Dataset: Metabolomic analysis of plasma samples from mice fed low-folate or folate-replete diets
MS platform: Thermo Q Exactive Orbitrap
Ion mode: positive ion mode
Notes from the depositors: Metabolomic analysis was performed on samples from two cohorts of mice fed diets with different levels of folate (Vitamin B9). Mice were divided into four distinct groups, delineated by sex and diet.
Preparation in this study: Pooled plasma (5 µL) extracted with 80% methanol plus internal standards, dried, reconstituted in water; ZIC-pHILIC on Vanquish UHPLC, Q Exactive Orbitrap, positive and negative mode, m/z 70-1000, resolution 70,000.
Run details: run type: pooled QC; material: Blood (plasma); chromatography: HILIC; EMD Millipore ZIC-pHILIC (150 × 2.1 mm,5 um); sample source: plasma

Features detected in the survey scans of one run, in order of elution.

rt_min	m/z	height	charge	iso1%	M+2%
1.81	179.143	1.7e5	-	-	-
1.82	245.226	2.9e5	-	-	-
1.82	479.296	2.7e5	-	-	-
1.82	255.251	2.7e5	-	-	-
1.82	166.026	2.5e5	-	-	-
1.82	279.251	2.4e5	-	-	-
1.82	331.002	2.3e5	-	-	-
1.82	772.617	2.1e5	-	-	-
1.82	71.072	2.0e5	-	-	-
1.82	327.228	2.0e5	-	-	-
1.82	524.053	1.6e5	-	-	-
1.82	153.091	1.5e5	-	-	-
1.84	316.284	5.8e5	-	-	-
1.84	508.339	5.1e5	-	-	-
1.84	252.232	5.1e5	-	-	-
1.84	787.662	4.2e5	-	-	-
1.84	415.211	3.5e5	-	-	-
1.84	295.226	3.3e5	-	-	-
1.84	97.101	3.2e5	-	-	-
1.84	775.600	2.5e5	-	-	-
1.84	496.626	2.4e5	-	-	-
1.84	189.148	2.3e5	-	-	-
1.84	258.110	1.8e5	-	-	-
1.86	253.143	5.5e5	-	-	-
1.86	292.227	3.2e5	-	-	-
1.86	104.105	2.7e5	-	-	-
1.86	398.326	2.5e5	-	-	-
1.86	269.211	2.5e5	-	-	-
1.86	223.169	2.4e5	-	-	-
1.86	536.371	2.4e5	-	-	-
1.86	92.844	1.9e5	-	-	-
1.86	86.095	1.8e5	-	-	-
1.86	276.232	1.7e5	-	-	-
1.86	166.063	1.6e5	-	-	-
1.88	310.237	5.0e5	-	-	-
1.88	163.075	4.6e5	-	-	-
1.88	80.049	3.6e5	-	-	-
1.88	480.308	3.3e5	-	-	-
1.88	270.243	2.8e5	-	-	-
1.88	308.222	2.8e5	-	-	-
1.88	104.107	2.3e5	-	-	-
1.88	239.128	2.2e5	-	-	-
1.88	638.571	2.1e5	-	-	-
1.90	482.360	5.8e5	-	-	-
1.90	314.269	3.7e5	-	-	-
1.90	332.279	3.3e5	-	-	-
1.90	214.180	2.5e5	-	-	-
1.90	113.060	2.3e5	-	-	-
1.90	225.148	2.3e5	-	-	-
1.90	272.185	2.1e5	-	-	-
1.92	613.350	5.4e5	1	47	-
1.92	496.050	3.4e5	-	-	-
1.92	608.386	3.2e5	-	-	-
1.92	539.390	3.1e5	-	-	-
1.92	228.159	2.9e5	-	-	-
1.92	172.170	2.9e5	-	-	-
1.92	424.342	2.8e5	-	-	-
1.92	480.344	2.8e5	-	-	-
1.92	149.060	2.5e5	-	-	-
1.92	149.132	2.2e5	-	-	-
1.92	309.226	2.0e5	-	-	-
1.92	307.238	2.0e5	-	-	-
1.92	153.127	1.7e5	-	-	-
1.94	255.159	5.2e5	-	-	-
1.94	991.670	4.0e5	-	-	-
1.94	272.222	3.9e5	-	-	-
1.94	815.695	3.8e5	-	-	-
1.94	400.342	3.7e5	-	-	-
1.94	328.248	3.5e5	-	-	-
1.94	372.310	3.1e5	-	-	-
1.94	268.227	2.7e5	-	-	-
1.94	496.636	2.6e5	-	-	-
1.94	326.232	2.1e5	-	-	-
1.94	455.296	1.8e5	-	-	-
1.94	137.096	1.7e5	-	-	-
1.96	238.089	5.8e5	-	-	-
1.96	564.358	5.6e5	-	-	-
1.96	163.133	4.5e5	-	-	-
1.96	502.329	3.9e5	-	-	-
1.96	330.264	3.0e5	-	-	-
1.96	598.317	2.9e5	-	-	-
1.96	506.359	2.7e5	-	-	-
1.96	540.366	2.7e5	-	-	-
1.96	221.154	2.6e5	-	-	-
1.96	534.295	2.5e5	-	-	-
1.96	123.080	2.3e5	-	-	-
1.96	520.655	2.0e5	-	-	-
1.96	152.026	1.8e5	-	-	-
1.96	360.238	1.5e5	-	-	-
1.98	235.090	5.4e5	-	-	-
1.98	239.097	4.5e5	-	-	-
1.98	181.086	3.4e5	-	-	-
1.98	217.107	2.8e5	-	-	-
1.98	270.103	2.5e5	-	-	-
1.98	177.127	1.9e5	-	-	-
1.98	233.102	1.8e5	-	-	-
1.98	220.133	1.5e5	-	-	-
1.98	169.086	1.2e5	-	-	-
2.00	478.328	5.1e5	-	-	-
2.00	707.426	3.6e5	-	-	-
2.00	265.180	3.1e5	-	-	-
2.00	124.083	2.7e5	-	-	-
2.00	252.078	2.4e5	-	-	-
2.00	226.144	2.4e5	-	-	-
2.00	496.399	2.0e5	-	-	-
2.00	159.065	1.8e5	-	-	-
2.00	237.169	1.7e5	-	-	-
2.00	243.101	1.7e5	-	-	-
2.02	512.334	5.6e5	1	36	-
2.02	186.149	4.0e5	-	-	-
2.02	123.117	2.9e5	-	-	-
2.02	415.253	2.4e5	-	-	-
2.02	195.138	2.2e5	-	-	-
2.02	165.010	2.2e5	-	-	-
2.02	731.426	2.1e5	-	-	-
2.02	211.169	2.0e5	-	-	-
2.02	520.031	1.7e5	-	-	-
2.02	129.070	1.4e5	-	-	-
2.02	304.248	1.3e5	-	-	-
2.04	216.196	5.6e5	-	-	-
2.04	370.295	4.4e5	-	-	-
2.04	163.031	4.4e5	-	-	-
2.04	166.144	4.0e5	-	-	-
2.04	166.042	3.6e5	-	-	-
2.04	226.089	2.8e5	-	-	-
2.04	183.102	2.2e5	-	-	-
2.04	229.199	2.1e5	-	-	-
2.04	344.279	2.0e5	-	-	-
2.04	169.122	1.6e5	-	-	-
2.04	170.118	1.4e5	-	-	-
2.06	347.222	4.5e5	-	-	-
2.06	109.101	4.2e5	-	-	-
2.06	179.128	3.8e5	-	-	-
2.06	189.047	3.4e5	-	-	-
2.06	323.206	2.2e5	-	-	-
2.06	812.672	2.1e5	-	-	-
2.06	368.279	1.9e5	-	-	-
2.06	558.295	1.9e5	-	-	-
2.06	346.258	1.5e5	-	-	-
2.06	575.320	1.3e5	-	-	-
2.08	371.227	5.8e5	-	-	-
2.08	237.106	3.0e5	-	-	-
2.08	245.174	2.7e5	-	-	-
2.08	128.062	2.3e5	-	-	-
2.08	602.348	1.9e5	-	-	-
2.08	165.046	1.7e5	-	-	-
2.09	206.073	5.1e5	-	-	-
2.09	163.148	4.7e5	-	-	-
2.09	211.144	4.1e5	-	-	-
2.09	181.159	3.6e5	-	-	-
2.09	240.232	2.8e5	-	-	-
2.09	202.144	2.5e5	-	-	-
2.09	227.164	2.0e5	-	-	-
2.09	173.136	1.9e5	-	-	-
2.09	173.132	1.8e5	-	-	-
2.09	272.150	1.7e5	-	-	-
2.09	496.630	1.7e5	-	-	-
2.09	172.153	1.5e5	-	-	-
2.09	97.076	1.4e5	-	-	-
2.11	158.118	5.1e5	-	-	-
2.11	584.262	4.7e5	-	-	-
2.11	193.143	4.4e5	-	-	-
2.11	266.173	3.9e5	-	-	-
2.11	252.069	3.7e5	-	-	-
2.11	311.222	3.2e5	-	-	-
2.11	157.083	3.1e5	-	-	-
2.11	277.181	2.6e5	-	-	-
2.11	209.154	2.5e5	-	-	-
2.11	115.054	2.1e5	-	-	-
2.11	225.081	1.4e5	-	-	-
2.13	586.273	4.5e5	-	-	-
2.13	207.124	4.4e5	-	-	-
2.13	107.070	4.3e5	-	-	-
2.13	570.354	4.0e5	-	-	-
2.13	574.316	3.8e5	-	-	-
2.13	98.071	3.2e5	-	-	-
2.13	836.544	1.8e5	-	-	-
2.13	87.063	1.5e5	-	-	-
2.13	342.263	1.3e5	-	-	-
2.15	302.213	4.2e5	-	-	-
2.15	533.325	3.8e5	-	-	-
2.15	593.333	3.6e5	-	-	-
2.15	480.278	3.0e5	-	-	-
2.15	139.112	2.5e5	-	-	-
2.15	384.221	2.5e5	-	-	-
2.15	224.065	2.3e5	-	-	-
2.15	316.248	2.3e5	-	-	-
2.15	125.082	1.9e5	-	-	-
2.15	181.097	1.8e5	-	-	-
2.15	185.117	1.7e5	-	-	-
2.15	138.066	1.0e5	-	-	-
2.17	380.255	4.6e5	-	-	-
2.17	314.232	4.0e5	-	-	-
2.17	223.052	3.8e5	-	-	-
2.17	214.144	3.8e5	-	-	-
2.17	135.061	3.6e5	-	-	-
2.17	167.107	3.5e5	-	-	-
2.17	258.170	3.3e5	-	-	-
2.17	186.113	2.9e5	-	-	-
2.17	180.102	2.8e5	-	-	-
2.17	115.075	2.1e5	-	-	-
2.17	89.618	1.9e5	-	-	-
2.17	111.117	1.9e5	-	-	-
2.17	227.139	1.5e5	-	-	-
2.17	99.055	1.3e5	-	-	-
2.17	169.086	1.2e5	-	-	-
2.19	265.164	5.8e5	-	-	-
2.19	172.097	4.7e5	-	-	-
2.19	152.143	4.5e5	-	-	-
2.19	174.113	4.4e5	-	-	-
2.19	240.159	3.7e5	-	-	-
2.19	341.243	3.7e5	-	-	-
2.19	197.128	3.3e5	-	-	-
2.19	202.107	3.3e5	-	-	-
2.19	142.123	3.2e5	-	-	-
2.19	274.183	3.2e5	-	-	-
2.19	116.071	3.2e5	-	-	-
2.19	286.201	3.1e5	-	-	-
2.19	135.117	3.0e5	-	-	-
2.19	290.232	2.9e5	-	-	-
2.19	231.143	2.9e5	-	-	-
2.19	244.154	2.8e5	-	-	-
2.19	827.747	2.7e5	3	142	-
2.19	430.126	2.7e5	-	-	-
2.19	133.101	2.7e5	-	-	-
2.19	153.127	2.6e5	-	-	-
2.19	106.086	2.6e5	-	-	-
2.19	181.122	2.6e5	-	-	-
2.19	151.112	2.4e5	-	-	-
2.19	426.321	2.4e5	-	-	-
2.19	209.117	2.3e5	-	-	-
2.19	174.149	2.2e5	-	-	-
2.19	153.091	2.0e5	-	-	-
2.19	242.175	1.9e5	-	-	-
2.19	193.122	1.8e5	-	-	-
2.19	216.123	1.8e5	-	-	-
2.19	834.092	1.6e5	-	-	-
2.19	221.154	1.4e5	-	-	-
2.21	240.084	5.5e5	-	-	-
2.21	200.092	5.5e5	-	-	-
2.21	176.092	5.3e5	-	-	-
2.21	168.138	4.6e5	-	-	-
2.21	245.138	2.6e5	-	-	-
2.21	84.044	2.6e5	-	-	-
2.21	90.066	2.3e5	-	-	-
2.21	162.091	2.0e5	-	-	-
2.21	227.128	1.8e5	-	-	-
2.21	327.227	1.7e5	-	-	-
2.21	805.553	1.6e5	-	-	-
2.21	123.117	1.6e5	-	-	-
2.21	746.603	1.2e5	-	-	-
2.23	137.096	1.2e5	-	-	-
2.25	369.351	5.4e5	-	-	-
2.25	120.081	5.0e5	-	-	-
2.25	208.097	4.7e5	-	-	-
2.25	212.085	4.4e5	-	-	-
2.25	158.081	2.9e5	-	-	-
2.25	213.113	1.8e5	-	-	-
2.25	184.061	1.4e5	-	-	-
2.25	228.123	1.1e5	-	-	-
2.25	801.617	1.0e5	-	-	-
2.25	225.049	7.9e4	-	-	-
2.25	422.184	7.4e4	-	-	-
2.27	212.087	4.4e5	-	-	-
2.27	212.106	3.8e5	-	-	-
2.27	212.176	1.9e5	-	-	-
2.27	212.109	1.5e5	-	-	-
2.27	447.346	1.3e5	-	-	-
2.27	143.107	8.5e4	-	-	-
2.29	248.170	4.1e5	-	-	-
2.29	279.134	3.5e5	-	-	-
2.29	160.133	2.5e5	-	-	-
2.29	151.031	2.0e5	-	-	-
2.29	190.098	1.5e5	-	-	-
2.29	179.044	1.3e5	-	-	-
2.29	434.334	1.1e5	-	-	-
2.31	166.086	3.1e5	-	-	-
2.31	212.149	2.5e5	-	-	-
2.31	197.054	2.5e5	-	-	-
2.31	176.128	2.3e5	-	-	-
2.31	212.081	1.6e5	-	-	-
2.31	213.160	8.4e4	-	-	-
2.31	336.147	6.9e4	-	-	-
2.31	142.098	6.7e4	-	-	-
2.33	177.047	4.1e5	-	-	-
2.33	445.165	1.8e5	-	-	-
2.33	209.073	1.1e5	-	-	-
2.35	212.104	2.7e5	-	-	-
2.35	205.041	2.6e5	-	-	-
2.35	370.354	1.9e5	-	-	-
2.35	281.222	1.4e5	-	-	-
2.35	864.575	9.3e4	-	-	-
2.37	138.128	1.9e5	-	-	-
2.37	168.113	8.2e4	-	-	-
2.39	187.144	1.9e5	-	-	-
2.39	166.123	1.2e5	-	-	-
2.39	130.032	7.1e4	-	-	-
2.41	260.185	3.4e5	-	-	-
2.41	134.027	2.0e5	-	-	-
2.41	251.150	1.8e5	-	-	-
2.41	212.013	1.7e5	-	-	-
2.41	297.144	8.2e4	-	-	-
2.41	119.090	8.0e4	-	-	-
2.41	166.053	6.8e4	-	-	-
2.43	176.038	2.8e5	-	-	-
2.43	86.096	8.6e4	-	-	-
2.43	254.076	5.9e4	-	-	-
2.45	421.322	8.4e4	-	-	-
2.45	167.034	7.9e4	-	-	-
2.45	209.117	7.4e4	-	-	-
2.45	135.080	6.8e4	-	-	-
2.45	731.604	6.3e4	-	-	-
2.45	127.075	5.4e4	-	-	-
2.45	92.732	5.2e4	-	-	-
2.47	181.026	5.4e5	-	-	-
2.47	128.107	2.0e5	-	-	-
2.47	121.028	6.5e4	-	-	-
2.47	218.970	6.4e4	-	-	-
2.47	234.149	6.0e4	-	-	-
2.47	152.143	5.3e4	-	-	-
2.49	169.097	4.5e5	-	-	-
2.49	252.078	1.8e5	-	-	-
2.49	212.179	1.4e5	-	-	-
2.49	146.118	1.3e5	-	-	-
2.49	314.180	1.1e5	-	-	-
2.49	129.091	8.6e4	-	-	-
2.49	267.207	8.1e4	-	-	-
2.49	243.134	7.1e4	-	-	-
2.49	153.127	7.0e4	-	-	-
2.49	227.128	6.5e4	-	-	-
2.51	222.053	8.1e4	-	-	-
2.51	244.119	5.9e4	-	-	-
2.53	144.102	8.9e4	-	-	-
2.55	161.096	1.2e5	-	-	-
2.55	848.767	7.7e4	-	-	-
2.57	138.091	4.3e5	-	-	-
2.57	91.054	1.9e5	-	-	-
2.57	173.117	1.2e5	-	-	-
2.57	336.193	8.3e4	-	-	-
2.57	452.322	5.7e4	-	-	-
2.57	212.116	5.7e4	-	-	-
2.59	168.123	4.5e5	-	-	-
2.59	76.039	2.7e5	-	-	-
2.59	238.063	1.1e5	-	-	-
2.59	175.148	8.0e4	-	-	-
2.59	135.106	6.4e4	-	-	-
2.59	227.084	5.4e4	-	-	-
2.61	543.326	7.1e4	-	-	-
2.61	98.984	6.9e4	-	-	-
2.61	315.253	6.3e4	-	-	-
2.61	227.103	6.3e4	-	-	-
2.63	244.191	2.2e5	-	-	-
2.63	176.071	9.1e4	-	-	-
2.63	388.254	7.5e4	-	-	-
2.63	519.325	6.9e4	-	-	-
2.65	162.076	3.8e5	-	-	-
2.65	255.065	1.7e5	-	-	-
2.65	227.184	1.1e5	-	-	-
2.65	277.199	1.0e5	-	-	-
2.65	118.094	7.3e4	-	-	-
2.65	132.066	4.9e4	-	-	-
2.67	251.037	2.0e5	-	-	-
2.67	152.071	1.0e5	-	-	-
2.67	240.122	7.1e4	-	-	-
2.67	130.032	6.3e4	-	-	-
2.67	88.021	6.2e4	-	-	-
2.67	245.150	6.1e4	-	-	-
2.67	169.122	5.9e4	-	-	-
2.69	181.072	1.5e5	-	-	-
2.69	900.799	1.1e5	-	-	-
2.69	139.075	7.8e4	-	-	-
2.69	119.090	6.9e4	-	-	-
2.69	183.113	6.3e4	-	-	-
2.71	84.508	1.1e5	-	-	-
2.71	898.783	9.7e4	1	80	-
2.71	141.091	8.2e4	-	-	-
2.71	627.534	7.6e4	-	-	-
2.71	150.121	7.1e4	-	-	-
2.71	71.085	5.4e4	-	-	-
2.73	202.169	1.6e5	-	-	-
2.73	173.128	1.1e5	-	-	-
2.73	256.073	1.1e5	-	-	-
2.73	896.768	8.1e4	-	-	-
2.73	184.097	6.6e4	-	-	-
2.75	132.102	2.1e5	-	-	-
2.75	156.102	1.6e5	-	-	-
2.75	124.076	7.0e4	-	-	-
2.75	413.212	6.0e4	-	-	-
2.77	195.084	2.1e5	-	-	-
2.77	250.988	1.3e5	-	-	-
2.77	127.039	1.3e5	-	-	-
2.77	116.016	7.7e4	-	-	-
2.77	135.096	6.0e4	-	-	-
2.79	139.087	1.2e5	-	-	-
2.79	211.108	6.8e4	-	-	-
2.79	131.070	6.7e4	-	-	-
2.79	901.803	6.6e4	-	-	-
2.79	136.100	5.4e4	-	-	-
2.81	158.045	3.8e5	-	-	-
2.81	202.172	3.0e5	-	-	-
